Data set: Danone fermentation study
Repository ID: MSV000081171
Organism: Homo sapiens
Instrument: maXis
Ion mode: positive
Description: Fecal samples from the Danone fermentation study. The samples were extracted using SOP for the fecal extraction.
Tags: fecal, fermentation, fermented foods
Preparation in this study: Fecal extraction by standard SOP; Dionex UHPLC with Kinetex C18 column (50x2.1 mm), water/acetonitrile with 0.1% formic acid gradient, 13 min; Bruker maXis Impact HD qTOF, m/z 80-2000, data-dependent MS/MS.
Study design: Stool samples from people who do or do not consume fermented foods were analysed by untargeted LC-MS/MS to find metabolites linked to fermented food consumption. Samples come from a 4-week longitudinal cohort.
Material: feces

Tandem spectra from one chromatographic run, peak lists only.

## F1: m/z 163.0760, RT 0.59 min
99.081 | 4 / 105.033 | 51 / 117.980 | 3 / 127.078 | 3 / 129.964 | 4
140.043 | 3 / 144.045 | 3 / 145.050 | 2 / 145.085 | 6 / 145.109 | 2
146.018 | 2 / 148.059 | 4 / 149.027 | 4 / 163.074 | 100

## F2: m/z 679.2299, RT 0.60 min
243.077 | 2 / 289.038 | 2 / 337.104 | 46 / 338.109 | 9 / 365.136 | 100
366.140 | 18 / 367.138 | 4 / 369.117 | 2 / 549.141 | 3 / 550.017 | 2

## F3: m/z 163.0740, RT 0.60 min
105.031 | 67 / 106.037 | 3 / 114.884 | 3 / 131.048 | 8 / 139.075 | 4
139.980 | 10 / 145.030 | 7 / 146.028 | 6 / 151.039 | 5 / 152.026 | 8
153.082 | 6 / 163.075 | 100

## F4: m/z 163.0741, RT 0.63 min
97.032 | 5 / 99.041 | 4 / 105.032 | 32 / 135.044 | 4 / 142.033 | 4
145.046 | 4 / 163.075 | 100

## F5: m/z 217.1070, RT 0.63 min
105.036 | 39 / 125.014 | 23 / 126.984 | 27 / 127.077 | 20 / 128.106 | 20
150.985 | 38 / 152.145 | 22 / 153.052 | 29 / 155.071 | 21 / 158.079 | 54
160.993 | 74 / 170.083 | 34 / 171.065 | 29 / 179.002 | 39 / 182.003 | 26
195.050 | 54 / 195.069 | 32 / 197.016 | 25 / 202.114 | 40 / 206.017 | 22
209.082 | 36 / 215.021 | 100

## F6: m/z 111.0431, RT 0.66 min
83.046 | 13 / 87.004 | 6 / 93.030 | 5 / 97.027 | 5 / 111.043 | 100

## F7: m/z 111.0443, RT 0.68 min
77.999 | 10 / 87.003 | 17 / 96.007 | 9 / 98.010 | 12 / 105.006 | 9
106.014 | 17 / 111.042 | 100

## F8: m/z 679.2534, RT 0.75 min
164.075 | 2 / 169.014 | 2 / 268.133 | 3 / 304.974 | 3 / 337.104 | 65
338.107 | 11 / 339.072 | 3 / 339.123 | 5 / 365.131 | 100 / 366.137 | 23
443.501 | 3 / 474.072 | 2 / 490.698 | 3 / 515.436 | 2 / 551.043 | 2
572.454 | 3 / 587.078 | 3 / 637.349 | 3

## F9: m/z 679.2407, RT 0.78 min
149.060 | 3 / 163.077 | 2 / 243.101 | 3 / 337.102 | 43 / 338.105 | 13
365.097 | 8 / 365.135 | 100 / 366.135 | 24 / 367.101 | 2 / 496.980 | 2
500.062 | 2 / 561.521 | 3 / 659.179 | 2

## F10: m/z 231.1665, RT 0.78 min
84.960 | 43 / 86.095 | 100 / 99.042 | 23 / 113.963 | 31 / 131.081 | 30
149.093 | 27 / 151.064 | 36 / 163.046 | 22 / 165.049 | 23 / 174.993 | 35
184.041 | 23 / 187.142 | 24 / 187.803 | 34 / 194.126 | 23 / 197.019 | 32
197.077 | 28 / 207.014 | 28 / 208.993 | 23 / 209.063 | 31 / 213.160 | 22
215.097 | 88 / 218.066 | 43

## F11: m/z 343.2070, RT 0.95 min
99.075 | 2 / 105.032 | 22 / 106.036 | 4 / 145.046 | 2 / 149.009 | 3
162.939 | 4 / 163.075 | 69 / 164.078 | 9 / 181.088 | 3 / 183.099 | 100
183.134 | 3 / 184.101 | 14 / 185.101 | 2 / 235.093 | 2 / 245.026 | 3
261.043 | 2 / 261.075 | 3 / 275.044 | 2 / 277.095 | 2 / 283.986 | 2
332.020 | 2

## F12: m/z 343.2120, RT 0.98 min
104.946 | 2 / 105.032 | 24 / 136.075 | 4 / 162.861 | 3 / 163.074 | 100
164.080 | 7 / 175.092 | 3 / 183.098 | 82 / 184.105 | 5 / 184.973 | 2
220.032 | 2 / 270.082 | 2 / 285.972 | 2 / 315.049 | 2

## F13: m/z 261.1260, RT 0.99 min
99.044 | 11 / 125.096 | 19 / 127.114 | 19 / 143.102 | 42 / 144.993 | 11
157.018 | 11 / 162.077 | 13 / 163.025 | 14 / 180.095 | 41 / 182.090 | 25
191.056 | 14 / 194.089 | 11 / 199.062 | 15 / 208.133 | 14 / 215.066 | 10
217.071 | 26 / 225.048 | 14 / 240.061 | 11 / 242.989 | 14 / 243.031 | 13
259.153 | 11 / 261.129 | 100

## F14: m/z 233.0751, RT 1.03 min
101.020 | 10 / 102.050 | 8 / 112.080 | 9 / 134.094 | 8 / 149.006 | 6
179.005 | 15 / 179.067 | 11 / 186.934 | 6 / 188.059 | 8 / 198.115 | 5
205.995 | 4 / 207.053 | 4 / 209.066 | 7 / 215.018 | 12 / 216.063 | 7
218.076 | 21 / 219.034 | 7 / 220.061 | 5 / 233.077 | 100

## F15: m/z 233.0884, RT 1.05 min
105.031 | 27 / 116.999 | 19 / 154.055 | 28 / 162.097 | 37 / 165.010 | 23
184.028 | 20 / 186.055 | 17 / 186.094 | 30 / 189.006 | 21 / 191.056 | 25
197.015 | 21 / 197.075 | 50 / 199.093 | 19 / 209.066 | 41 / 215.023 | 100
215.977 | 25

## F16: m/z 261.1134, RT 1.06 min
106.036 | 4 / 108.047 | 6 / 121.064 | 4 / 143.108 | 9 / 144.105 | 6
149.060 | 8 / 166.083 | 4 / 183.102 | 5 / 185.094 | 8 / 198.085 | 4
203.097 | 4 / 212.054 | 8 / 214.051 | 5 / 216.135 | 5 / 219.152 | 4
224.090 | 11 / 231.093 | 5 / 236.915 | 4 / 237.074 | 7 / 239.061 | 5
243.169 | 6 / 261.110 | 100

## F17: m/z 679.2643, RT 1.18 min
253.273 | 2 / 337.059 | 3 / 337.105 | 50 / 338.108 | 9 / 339.111 | 3
355.114 | 2 / 364.051 | 3 / 364.907 | 2 / 365.085 | 6 / 365.136 | 100
366.140 | 28 / 384.073 | 3 / 387.924 | 3 / 480.070 | 2 / 485.078 | 2
494.997 | 2 / 495.811 | 2 / 546.055 | 2 / 562.063 | 3 / 570.815 | 3
625.144 | 2 / 637.444 | 3

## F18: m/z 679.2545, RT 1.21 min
93.014 | 2 / 149.061 | 4 / 226.029 | 3 / 231.012 | 3 / 337.103 | 38
337.212 | 2 / 338.105 | 10 / 365.003 | 3 / 365.136 | 100 / 366.091 | 2
366.141 | 37 / 439.027 | 3 / 664.851 | 2

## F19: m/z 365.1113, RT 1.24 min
99.040 | 82 / 145.021 | 64 / 161.899 | 61 / 164.071 | 67 / 167.066 | 79
178.953 | 61 / 201.108 | 88 / 243.079 | 67 / 251.054 | 79 / 267.062 | 73
279.048 | 94 / 290.140 | 79 / 302.147 | 61 / 307.086 | 79 / 313.038 | 67
314.031 | 76 / 314.839 | 70 / 317.101 | 97 / 330.046 | 100 / 335.096 | 94
335.356 | 79 / 357.216 | 64

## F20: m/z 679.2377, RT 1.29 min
93.063 | 3 / 105.032 | 3 / 176.080 | 2 / 211.059 | 2 / 296.900 | 2
304.207 | 2 / 337.104 | 71 / 338.113 | 10 / 353.041 | 2 / 365.083 | 5
365.134 | 100 / 365.342 | 2 / 366.138 | 24 / 415.011 | 2 / 426.323 | 2
448.958 | 3 / 504.973 | 3 / 523.986 | 3 / 560.052 | 3 / 573.037 | 3
581.201 | 2 / 613.457 | 3

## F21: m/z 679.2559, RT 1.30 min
122.898 | 2 / 253.986 | 3 / 289.978 | 2 / 337.018 | 2 / 337.104 | 42
338.063 | 2 / 338.109 | 9 / 365.068 | 6 / 365.137 | 100 / 366.139 | 17
367.140 | 3 / 448.038 | 3 / 467.103 | 2 / 554.642 | 2 / 601.051 | 2

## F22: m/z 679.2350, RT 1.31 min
122.088 | 3 / 184.086 | 5 / 249.976 | 4 / 283.032 | 4 / 337.046 | 4
337.105 | 41 / 338.106 | 13 / 339.098 | 4 / 365.135 | 100 / 365.176 | 3
366.113 | 9 / 366.143 | 25 / 367.130 | 5 / 383.903 | 3 / 414.053 | 3
437.520 | 3 / 473.018 | 2 / 483.996 | 4 / 494.046 | 3 / 527.039 | 3
537.980 | 5 / 575.023 | 3

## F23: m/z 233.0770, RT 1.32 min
105.031 | 13 / 106.033 | 3 / 139.066 | 4 / 145.081 | 3 / 156.101 | 2
164.982 | 3 / 175.057 | 3 / 179.004 | 4 / 186.018 | 4 / 188.079 | 3
197.011 | 3 / 215.025 | 6 / 233.077 | 100

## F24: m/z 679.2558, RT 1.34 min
265.837 | 4 / 290.075 | 2 / 337.103 | 69 / 338.109 | 13 / 339.105 | 2
355.007 | 3 / 362.126 | 3 / 365.059 | 3 / 365.135 | 100 / 365.998 | 2
366.142 | 28 / 366.930 | 2 / 391.085 | 3 / 409.487 | 3 / 420.875 | 3
481.038 | 2 / 503.756 | 2 / 531.086 | 3 / 563.392 | 2 / 626.762 | 2
635.336 | 3 / 638.473 | 3

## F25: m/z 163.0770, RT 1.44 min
77.036 | 13 / 91.055 | 15 / 95.049 | 13 / 105.031 | 100 / 106.031 | 9
118.067 | 15 / 137.053 | 13 / 139.033 | 13 / 142.029 | 13

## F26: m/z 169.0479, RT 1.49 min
83.048 | 6 / 105.071 | 8 / 109.063 | 6 / 114.125 | 12 / 122.079 | 12
124.016 | 7 / 125.983 | 6 / 126.018 | 8 / 141.055 | 100 / 142.072 | 5
142.957 | 10 / 150.088 | 9 / 151.089 | 8 / 152.845 | 6 / 167.065 | 9
169.048 | 98

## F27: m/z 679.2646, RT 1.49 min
160.997 | 3 / 198.987 | 3 / 239.065 | 3 / 285.064 | 3 / 295.120 | 2
309.073 | 3 / 337.104 | 62 / 338.109 | 14 / 346.661 | 4 / 363.313 | 3
365.136 | 100 / 365.234 | 2 / 366.139 | 20 / 367.143 | 5 / 368.157 | 2
396.822 | 3 / 399.076 | 2 / 419.408 | 4 / 500.978 | 4 / 551.970 | 3
584.337 | 4 / 654.181 | 2

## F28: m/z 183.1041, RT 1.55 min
84.076 | 8 / 97.061 | 6 / 97.967 | 17 / 99.044 | 13 / 106.937 | 8
107.082 | 7 / 113.960 | 12 / 115.973 | 6 / 119.082 | 6 / 123.079 | 28
125.056 | 15 / 131.970 | 16 / 136.082 | 6 / 137.094 | 14 / 141.959 | 17
155.105 | 23 / 159.048 | 7 / 159.968 | 100 / 160.968 | 10 / 161.969 | 11
165.089 | 36 / 165.134 | 6

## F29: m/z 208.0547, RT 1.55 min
105.001 | 5 / 105.031 | 15 / 108.041 | 4 / 134.056 | 4 / 140.067 | 7
144.046 | 8 / 147.013 | 5 / 148.080 | 9 / 155.103 | 5 / 162.054 | 100
166.103 | 6 / 181.038 | 7 / 184.965 | 6 / 190.047 | 31 / 190.963 | 4
205.981 | 7

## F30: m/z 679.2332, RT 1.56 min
297.835 | 3 / 301.123 | 2 / 329.973 | 2 / 337.103 | 57 / 338.106 | 13
339.107 | 6 / 341.062 | 2 / 355.704 | 2 / 365.056 | 2 / 365.136 | 100
366.140 | 40 / 376.035 | 2 / 557.014 | 2 / 599.644 | 2

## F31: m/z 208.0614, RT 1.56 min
105.036 | 14 / 116.045 | 15 / 134.059 | 6 / 143.897 | 8 / 144.047 | 18
147.042 | 7 / 151.011 | 7 / 155.101 | 5 / 161.132 | 8 / 162.054 | 100
162.976 | 7 / 163.061 | 8 / 170.913 | 5 / 178.989 | 5 / 181.090 | 6
182.046 | 11 / 182.913 | 5 / 187.043 | 6 / 190.049 | 39 / 197.011 | 6
197.036 | 10 / 203.998 | 8

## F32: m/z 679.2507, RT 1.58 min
337.043 | 3 / 337.104 | 50 / 338.108 | 6 / 362.882 | 2 / 363.143 | 2
364.006 | 2 / 365.075 | 4 / 365.136 | 100 / 365.375 | 2 / 366.142 | 17
367.139 | 2 / 377.865 | 2 / 385.141 | 2 / 389.048 | 3 / 461.117 | 2
563.992 | 2 / 663.170 | 2

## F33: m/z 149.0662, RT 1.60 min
77.033 | 6 / 87.009 | 8 / 105.032 | 100

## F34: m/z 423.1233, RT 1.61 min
122.059 | 9 / 123.045 | 48 / 139.038 | 56 / 161.052 | 9 / 165.051 | 13
177.069 | 9 / 180.984 | 10 / 181.055 | 14 / 207.058 | 12 / 212.979 | 14
223.088 | 21 / 238.069 | 13 / 243.036 | 10 / 259.022 | 11 / 268.065 | 9
291.082 | 100 / 292.080 | 13 / 293.080 | 10 / 329.008 | 10 / 366.151 | 15
421.160 | 13 / 421.192 | 9

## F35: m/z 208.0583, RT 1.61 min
94.029 | 4 / 109.105 | 3 / 144.041 | 3 / 148.037 | 8 / 148.074 | 6
149.064 | 7 / 150.992 | 9 / 162.015 | 5 / 162.054 | 100 / 163.062 | 7
165.114 | 14 / 167.035 | 5 / 175.030 | 5 / 183.927 | 4 / 190.009 | 4
190.051 | 23 / 208.056 | 13

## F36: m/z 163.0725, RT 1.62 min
83.048 | 8 / 93.030 | 6 / 97.008 | 12 / 105.035 | 49 / 126.970 | 12
147.027 | 6 / 157.016 | 8 / 163.074 | 100

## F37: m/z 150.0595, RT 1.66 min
95.041 | 16 / 105.035 | 99 / 117.021 | 22 / 121.838 | 11 / 150.060 | 100

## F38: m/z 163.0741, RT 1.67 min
77.033 | 6 / 95.085 | 8 / 97.054 | 8 / 98.051 | 7 / 105.033 | 81
119.048 | 10 / 122.058 | 8 / 141.086 | 6 / 144.042 | 8 / 163.075 | 100

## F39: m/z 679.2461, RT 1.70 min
90.978 | 2 / 160.986 | 2 / 273.053 | 2 / 337.103 | 51 / 338.107 | 6
347.844 | 2 / 364.281 | 3 / 365.134 | 100 / 366.140 | 23 / 367.146 | 3
403.956 | 2 / 467.708 | 2 / 527.630 | 2

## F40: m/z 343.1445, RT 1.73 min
105.031 | 53 / 106.038 | 4 / 123.041 | 3 / 128.071 | 3 / 137.059 | 3
139.038 | 4 / 149.054 | 4 / 163.075 | 100 / 164.078 | 11 / 167.090 | 3
177.056 | 4 / 181.047 | 8 / 189.045 | 3 / 215.022 | 3 / 215.139 | 8
216.081 | 3 / 226.993 | 3 / 281.128 | 3 / 283.058 | 3 / 309.107 | 3
341.132 | 3 / 341.207 | 3

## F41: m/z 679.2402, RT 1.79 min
163.024 | 2 / 254.993 | 2 / 337.103 | 53 / 338.108 | 7 / 339.107 | 2
365.134 | 100 / 366.138 | 24 / 367.142 | 5 / 467.015 | 2 / 487.154 | 2
489.307 | 2 / 490.017 | 2

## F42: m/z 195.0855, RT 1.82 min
81.066 | 9 / 114.947 | 9 / 115.018 | 7 / 135.040 | 15 / 135.076 | 8
138.067 | 6 / 139.062 | 8 / 150.061 | 9 / 154.934 | 7 / 190.962 | 8
195.086 | 100

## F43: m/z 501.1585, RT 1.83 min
149.061 | 15 / 157.056 | 8 / 169.024 | 9 / 185.080 | 10 / 245.069 | 8
247.052 | 9 / 280.055 | 12 / 302.094 | 8 / 313.125 | 8 / 324.960 | 8
333.343 | 10 / 369.989 | 8 / 375.099 | 9 / 388.780 | 8 / 425.001 | 9
439.034 | 8 / 443.054 | 8 / 457.176 | 8 / 475.119 | 12 / 497.302 | 8
498.127 | 9 / 501.158 | 100

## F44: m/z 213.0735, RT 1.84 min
93.952 | 4 / 106.036 | 17 / 107.083 | 5 / 128.982 | 10 / 133.098 | 6
137.091 | 10 / 144.080 | 7 / 149.058 | 7 / 150.060 | 21 / 154.065 | 10
155.072 | 12 / 167.069 | 5 / 168.085 | 11 / 170.061 | 8 / 170.917 | 8
177.145 | 7 / 195.079 | 5 / 195.102 | 13 / 195.127 | 8 / 201.056 | 10
208.997 | 7 / 213.074 | 100

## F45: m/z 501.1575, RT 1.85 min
77.038 | 10 / 105.011 | 9 / 105.033 | 10 / 125.054 | 9 / 150.993 | 9
206.062 | 8 / 211.091 | 9 / 215.033 | 10 / 236.999 | 11 / 246.074 | 8
268.971 | 11 / 271.012 | 10 / 285.062 | 12 / 306.096 | 8 / 333.084 | 9
370.117 | 9 / 379.014 | 11 / 387.195 | 12 / 409.195 | 9 / 437.036 | 10
475.115 | 9 / 501.158 | 100

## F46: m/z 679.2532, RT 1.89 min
149.054 | 2 / 190.129 | 2 / 225.062 | 2 / 337.107 | 49 / 338.107 | 7
365.061 | 3 / 365.137 | 100 / 366.136 | 24 / 367.146 | 3 / 501.327 | 2
606.502 | 3 / 675.677 | 3

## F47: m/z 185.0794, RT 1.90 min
112.991 | 4 / 113.960 | 4 / 125.055 | 5 / 127.073 | 5 / 130.998 | 5
139.037 | 9 / 139.081 | 7 / 140.065 | 3 / 142.962 | 4 / 153.022 | 5
153.054 | 23 / 154.062 | 19 / 155.064 | 12 / 162.035 | 4 / 164.046 | 6
165.047 | 4 / 169.057 | 4 / 170.056 | 6 / 179.063 | 6 / 179.975 | 3
183.052 | 5 / 185.080 | 100

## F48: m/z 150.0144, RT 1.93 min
77.036 | 5 / 97.992 | 4 / 105.033 | 100 / 105.068 | 4 / 106.035 | 6
118.935 | 4 / 124.968 | 4 / 146.025 | 3 / 150.014 | 8

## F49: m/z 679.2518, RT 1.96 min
334.763 | 3 / 337.102 | 52 / 338.107 | 10 / 340.110 | 2 / 365.137 | 100
366.139 | 13 / 367.146 | 7 / 494.842 | 2 / 500.034 | 3 / 601.355 | 2

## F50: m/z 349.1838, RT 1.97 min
77.919 | 5 / 123.045 | 12 / 125.060 | 11 / 125.167 | 7 / 126.032 | 6
153.056 | 46 / 154.063 | 15 / 155.070 | 6 / 158.067 | 6 / 175.081 | 5
185.081 | 81 / 186.085 | 19 / 186.216 | 5 / 195.114 | 5 / 229.050 | 6
259.072 | 8 / 260.990 | 6 / 267.078 | 6 / 274.088 | 6 / 313.104 | 7
335.069 | 6 / 349.184 | 100

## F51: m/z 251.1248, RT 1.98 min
79.051 | 7 / 123.078 | 4 / 127.989 | 7 / 134.089 | 8 / 138.130 | 4
148.990 | 5 / 153.021 | 7 / 162.053 | 4 / 179.091 | 3 / 180.064 | 3
187.036 | 4 / 188.098 | 4 / 202.102 | 4 / 207.010 | 6 / 215.066 | 5
216.070 | 4 / 223.082 | 6 / 225.116 | 4 / 227.028 | 5 / 239.005 | 5
241.133 | 5 / 251.126 | 100

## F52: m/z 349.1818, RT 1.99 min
124.914 | 3 / 125.098 | 3 / 129.072 | 4 / 139.030 | 3 / 151.118 | 3
153.053 | 6 / 163.082 | 3 / 164.097 | 4 / 169.069 | 4 / 185.037 | 3
185.079 | 28 / 186.082 | 4 / 220.135 | 3 / 232.080 | 3 / 239.246 | 3
268.075 | 3 / 285.073 | 4 / 299.124 | 4 / 314.029 | 5 / 332.124 | 4
333.141 | 3 / 349.183 | 100

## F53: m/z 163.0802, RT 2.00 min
105.032 | 100 / 131.015 | 15 / 135.045 | 14 / 145.062 | 15 / 146.856 | 9
161.064 | 15

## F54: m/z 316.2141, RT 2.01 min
102.091 | 3 / 105.033 | 7 / 149.059 | 100 / 150.062 | 11 / 197.082 | 2
316.212 | 12

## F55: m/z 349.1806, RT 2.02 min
125.061 | 7 / 136.074 | 3 / 137.004 | 3 / 138.060 | 3 / 142.936 | 5
156.076 | 3 / 165.070 | 4 / 181.075 | 3 / 185.081 | 25 / 186.025 | 3
186.082 | 3 / 187.103 | 4 / 223.005 | 4 / 223.104 | 5 / 228.074 | 3
245.091 | 4 / 249.075 | 5 / 260.151 | 4 / 263.092 | 3 / 303.082 | 5
331.130 | 6 / 349.184 | 100

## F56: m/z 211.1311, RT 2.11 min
93.068 | 6 / 95.048 | 8 / 95.084 | 10 / 99.043 | 10 / 105.031 | 37
122.054 | 6 / 125.978 | 6 / 135.077 | 6 / 147.080 | 6 / 149.059 | 100
151.109 | 9 / 153.091 | 15 / 162.045 | 6 / 164.068 | 6 / 168.095 | 6
169.121 | 6 / 171.066 | 7 / 184.931 | 5 / 192.106 | 5 / 193.078 | 6
205.006 | 7 / 211.133 | 10

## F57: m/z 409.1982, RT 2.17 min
114.064 | 69 / 174.053 | 100 / 189.055 | 80 / 213.069 | 67 / 219.018 | 82
244.102 | 69 / 251.118 | 72 / 270.029 | 69 / 271.089 | 67 / 293.127 | 72
303.065 | 64 / 309.001 | 64 / 309.766 | 67 / 321.147 | 74 / 328.145 | 87
343.098 | 87 / 349.165 | 82 / 360.186 | 74 / 380.150 | 67 / 391.148 | 74
407.165 | 69 / 407.187 | 82

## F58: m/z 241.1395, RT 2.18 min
86.067 | 6 / 88.037 | 5 / 123.081 | 5 / 126.053 | 5 / 128.069 | 7
134.106 | 5 / 149.094 | 5 / 164.078 | 10 / 166.061 | 5 / 176.079 | 6
178.950 | 5 / 195.182 | 5 / 197.031 | 6 / 213.099 | 7 / 219.075 | 6
222.115 | 5 / 223.148 | 5 / 228.135 | 7 / 234.038 | 6 / 235.048 | 8
237.031 | 6 / 241.142 | 100

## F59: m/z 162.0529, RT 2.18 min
81.069 | 7 / 88.021 | 5 / 105.031 | 21 / 114.026 | 8 / 116.040 | 5
117.071 | 7 / 126.099 | 8 / 141.032 | 16 / 141.956 | 5 / 143.100 | 4
144.044 | 5 / 162.054 | 100

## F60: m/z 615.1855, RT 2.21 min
149.060 | 3 / 249.124 | 2 / 275.095 | 3 / 287.053 | 3 / 295.098 | 3
301.071 | 11 / 302.126 | 3 / 337.052 | 2 / 337.104 | 100 / 338.109 | 25
339.121 | 3 / 339.147 | 2 / 343.076 | 4 / 355.281 | 2 / 356.661 | 3
366.969 | 3 / 397.193 | 2 / 421.366 | 3 / 441.654 | 3 / 442.684 | 3
513.222 | 3 / 577.203 | 2

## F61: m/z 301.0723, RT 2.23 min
89.027 | 15 / 132.098 | 10 / 147.002 | 10 / 149.059 | 9 / 151.045 | 14
153.089 | 9 / 154.073 | 9 / 169.064 | 10 / 179.117 | 10 / 193.126 | 9
202.104 | 12 / 205.161 | 14 / 213.013 | 9 / 221.159 | 11 / 231.086 | 10
239.081 | 9 / 284.161 | 9 / 291.111 | 10 / 299.099 | 12 / 299.134 | 17
299.176 | 12 / 301.068 | 100

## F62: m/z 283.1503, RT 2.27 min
105.031 | 6 / 114.102 | 6 / 120.081 | 6 / 142.155 | 6 / 145.068 | 6
153.051 | 8 / 167.069 | 6 / 167.108 | 8 / 171.121 | 6 / 176.142 | 8
188.060 | 8 / 203.056 | 6 / 217.060 | 8 / 224.038 | 7 / 224.131 | 6
233.058 | 8 / 254.892 | 6 / 256.991 | 6 / 265.247 | 9 / 266.040 | 8
270.025 | 6 / 283.150 | 100

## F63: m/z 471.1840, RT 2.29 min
131.047 | 9 / 132.082 | 9 / 149.056 | 13 / 177.067 | 11 / 189.805 | 12
203.071 | 9 / 262.897 | 11 / 266.157 | 9 / 271.086 | 16 / 273.069 | 9
274.164 | 14 / 281.093 | 9 / 315.205 | 10 / 328.082 | 10 / 351.025 | 9
379.194 | 10 / 383.163 | 11 / 390.938 | 12 / 406.253 | 10 / 468.191 | 15
469.175 | 11 / 471.186 | 100
